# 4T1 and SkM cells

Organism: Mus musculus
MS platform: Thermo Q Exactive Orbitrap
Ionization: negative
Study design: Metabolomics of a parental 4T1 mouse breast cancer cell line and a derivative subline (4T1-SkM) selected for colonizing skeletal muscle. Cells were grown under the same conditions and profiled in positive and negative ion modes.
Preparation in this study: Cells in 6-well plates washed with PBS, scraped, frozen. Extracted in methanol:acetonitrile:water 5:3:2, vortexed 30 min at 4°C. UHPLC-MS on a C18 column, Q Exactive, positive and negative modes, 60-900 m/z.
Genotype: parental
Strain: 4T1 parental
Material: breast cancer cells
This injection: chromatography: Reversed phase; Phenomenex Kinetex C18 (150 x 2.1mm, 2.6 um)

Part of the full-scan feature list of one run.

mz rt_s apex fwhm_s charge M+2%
166.960 63 4.6e3 6 - -
216.918 63 4.5e3 4 - -
259.848 63 4.4e3 3 - -
357.089 63 6.4e4 2 - -
168.066 63 1.3e4 3 - -
130.058 63 1.3e4 5 - -
128.045 63 9.1e3 14 - -
225.840 63 7.1e3 15 - -
85.028 64 3.7e4 4 - -
159.065 64 3.2e4 2 - -
153.868 64 9.0e3 8 - -
80.024 64 7.0e3 47 - -
155.865 64 5.9e3 9 - -
118.013 64 4.7e3 8 - -
166.834 64 4.5e3 3 - -
145.923 64 4.3e3 3 - -
383.114 64 2.2e4 2 - -
194.056 64 6.0e3 45 - -
166.011 64 5.0e3 6 - -
198.911 64 4.2e3 7 - -
137.054 65 8.3e3 47 - -
158.081 65 7.5e3 20 - -
146.035 65 7.5e3 45 - -
278.924 65 4.9e3 6 - -
92.032 65 4.4e3 4 - -
171.065 65 2.9e4 3 - -
93.027 65 6.5e3 42 - -
311.897 65 6.2e3 34 - -
165.006 65 5.6e3 32 - -
149.011 65 4.5e3 4 - -
223.890 65 3.9e3 7 - -
180.033 66 8.9e3 4 - -
138.018 66 5.6e3 27 - -
197.807 66 5.1e3 9 - -
168.989 66 5.0e3 13 - -
152.905 66 3.9e3 4 - -
155.902 67 2.8e4 32 - -
142.948 67 9.8e3 15 - -
181.072 67 3.9e3 6 - -
135.894 67 3.9e4 36 - -
191.019 67 2.3e4 36 - -
74.960 67 1.6e4 26 - -
129.870 67 7.4e3 10 - -
187.062 67 4.7e3 6 - -
164.894 68 8.4e3 24 - -
98.965 68 7.1e3 34 - -
127.039 68 6.5e4 2 - -
83.049 68 1.9e4 2 - -
110.043 68 9.7e3 50 - -
145.051 68 8.2e3 14 - -
146.960 68 7.5e3 50 - -
158.892 68 7.1e3 31 - -
225.061 68 5.0e3 8 - -
238.911 68 4.4e3 11 - -
145.024 68 3.4e3 3 - -
91.029 69 6.4e4 18 - -
132.899 69 1.9e4 35 - -
160.892 69 1.2e4 33 - -
505.988 69 1.1e4 28 - -
119.024 69 9.8e3 43 - -
233.919 69 9.1e3 21 - -
161.893 69 7.8e3 29 - -
221.963 69 4.7e3 27 - -
144.040 69 4.5e3 4 - -
96.027 69 3.8e3 4 - -
76.957 69 7.1e3 20 - -
120.019 69 6.4e3 39 - -
145.873 69 6.1e3 12 - -
152.938 70 5.5e3 34 - -
97.003 70 4.9e3 37 - -
93.946 70 3.7e3 5 - -
166.960 70 3.6e3 3 - -
87.044 70 3.9e4 47 - -
121.030 70 8.3e3 11 - -
188.980 71 4.7e3 7 - -
146.945 71 4.4e3 6 - -
150.888 71 1.0e4 17 - -
118.950 71 9.0e3 28 - -
191.056 71 5.8e3 19 - -
145.922 71 4.7e3 5 - -
200.067 71 4.6e3 38 - -
83.000 71 3.7e3 12 - -
105.959 71 3.6e3 3 - -
84.021 72 8.3e3 49 - -
90.008 72 4.4e3 5 - -
194.967 72 4.3e3 7 - -
209.045 72 5.9e4 2 - -
184.072 72 3.8e3 6 - -
115.001 73 3.0e3 5 - -
96.027 73 4.9e3 30 - -
118.925 74 1.9e4 14 - -
173.081 74 6.6e4 2 - -
91.029 74 6.1e4 5 - -
152.977 74 4.0e4 38 - -
162.892 74 2.0e4 31 - -
156.894 74 1.2e4 34 - -
107.925 74 8.9e3 51 - -
301.907 74 4.6e3 17 - -
144.040 74 4.0e3 8 - -
174.946 75 2.6e4 37 - -
196.894 75 2.1e4 34 - -
159.893 75 1.1e4 35 - -
166.993 75 1.0e4 36 - -
220.965 75 7.4e3 15 - -
232.921 75 6.5e3 15 - -
208.921 75 6.0e3 17 - -
200.954 75 5.1e3 20 - -
194.967 75 4.6e3 12 - -
163.039 75 4.6e3 6 - -
210.931 75 4.4e3 2 - -
157.051 75 3.9e3 7 - -
257.925 75 1.1e4 14 - -
172.097 76 2.5e4 2 - -
218.949 76 1.2e4 29 - -
98.043 76 6.7e3 46 - -
241.217 76 5.3e3 10 - -
87.027 76 5.2e3 21 - -
90.008 76 4.9e3 26 - -
232.059 76 8.6e4 2 - -
147.044 76 2.5e4 2 - -
180.066 76 1.3e4 2 - -
222.030 76 1.2e4 2 - -
204.064 76 1.2e4 2 - -
94.003 77 4.6e3 23 - -
91.029 77 6.2e4 2 - -
167.045 77 3.9e3 12 - -
166.011 77 3.7e3 8 - -
182.056 78 8.2e3 48 - -
158.006 78 4.4e3 17 - -
193.050 78 9.4e3 2 - -
104.928 78 5.1e3 7 - -
377.005 78 3.7e3 3 - -
125.023 78 3.5e3 5 - -
132.922 79 1.1e4 34 - -
116.042 79 3.4e3 6 - -
91.029 79 6.6e4 4 - -
256.927 79 4.1e3 3 - -
100.998 79 3.8e3 9 - -
105.959 80 3.5e3 5 - -
128.979 80 9.6e3 39 - -
108.027 80 3.7e3 6 - -
93.946 81 4.5e3 26 - -
133.024 81 4.0e3 9 - -
130.094 82 4.6e3 13 - -
115.000 82 3.8e3 23 - -
124.893 82 3.2e3 4 - -
118.925 82 1.7e4 9 - -
121.030 83 8.0e3 3 - -
199.097 83 3.8e3 7 - -
206.897 83 7.2e3 36 - -
91.029 84 6.1e4 2 1 -
236.887 84 9.9e3 36 - -
79.029 84 5.8e3 43 - -
180.041 84 3.4e3 6 - -
218.959 84 3.3e3 6 - -
159.065 84 5.9e4 2 - -
145.051 84 7.0e3 12 - -
83.000 84 4.1e3 8 - -
377.005 84 3.6e3 4 - -
168.077 84 3.1e3 4 - -
154.061 85 2.9e4 50 - -
126.018 85 7.4e3 37 - -
168.040 85 6.5e3 43 - -
164.949 85 5.6e3 12 - -
167.056 85 4.9e3 27 - -
136.006 85 3.9e3 11 - -
116.024 85 3.7e3 11 - -
318.512 85 3.5e3 7 - -
98.954 85 3.4e3 10 - -
264.952 85 5.7e3 26 - -
118.926 86 2.0e4 6 - -
165.055 86 4.0e3 3 - -
196.072 86 3.3e3 6 - -
241.083 86 1.1e4 2 - -
287.089 86 9.6e3 2 - -
123.038 86 2.8e3 3 - -
137.023 87 2.5e4 3 - -
105.959 87 4.2e3 14 - -
156.000 87 3.7e3 15 - -
113.925 87 3.0e3 6 - -
162.967 88 3.0e4 37 - -
243.909 88 2.8e4 41 - -
165.931 88 1.3e4 38 - -
136.961 88 1.1e4 33 - -
221.093 88 1.1e4 2 - -
196.905 88 6.2e3 25 - -
214.939 88 5.7e3 28 - -
247.935 88 5.2e3 32 - -
109.003 88 4.2e3 5 - -
83.032 88 3.9e3 3 - -
100.963 88 3.5e3 6 - -
185.056 88 3.4e3 3 - -
196.928 88 3.3e3 9 - -
74.023 88 1.0e5 38 - -
170.056 88 1.2e4 49 - -
124.014 88 5.1e3 22 - -
193.962 88 4.9e3 24 - -
256.927 88 4.7e3 17 - -
197.903 88 3.8e3 8 - -
97.028 88 3.7e3 6 - -
